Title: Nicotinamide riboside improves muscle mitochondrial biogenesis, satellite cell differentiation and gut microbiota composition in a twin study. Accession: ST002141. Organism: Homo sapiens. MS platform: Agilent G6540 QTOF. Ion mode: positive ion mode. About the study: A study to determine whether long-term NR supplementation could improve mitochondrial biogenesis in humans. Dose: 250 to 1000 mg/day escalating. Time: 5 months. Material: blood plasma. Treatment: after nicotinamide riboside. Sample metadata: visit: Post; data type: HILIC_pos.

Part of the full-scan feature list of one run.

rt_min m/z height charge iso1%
11.16 498.401 4.8e2 - -
11.16 629.503 4.7e2 - -
11.16 607.397 3.9e2 - -
11.17 234.223 9.8e2 - -
11.17 277.199 8.9e2 - -
11.17 216.195 5.9e2 - -
11.17 711.207 4.1e2 - -
11.18 309.297 8.8e2 - -
11.18 676.678 5.3e2 - -
11.18 89.060 5.0e2 - -
11.18 347.313 4.9e2 - -
11.19 256.263 9.5e2 - -
11.19 616.466 4.4e2 - -
11.19 318.315 3.9e2 - -
11.19 294.209 3.9e2 - -
11.19 288.253 3.9e2 - -
11.20 429.339 6.7e2 - -
11.20 213.140 5.7e2 - -
11.20 172.133 4.8e2 - -
11.20 152.099 4.7e2 - -
11.21 408.331 5.8e2 - -
11.21 240.198 4.6e2 - -
11.21 92.933 4.2e2 - -
11.21 396.355 4.1e2 - -
11.21 165.111 4.0e2 - -
11.21 119.087 3.8e2 - -
11.22 385.350 9.4e2 - -
11.22 251.184 9.0e2 - -
11.22 234.097 7.0e2 - -
11.22 157.170 5.7e2 - -
11.22 668.617 4.5e2 - -
11.23 262.252 8.6e2 - -
11.23 89.068 4.8e2 - -
11.23 300.287 4.4e2 - -
11.23 382.331 4.0e2 - -
11.23 283.178 3.9e2 - -
11.24 675.676 8.8e2 - -
11.24 181.169 5.3e2 - -
11.24 356.077 5.1e2 - -
11.24 211.171 4.5e2 - -
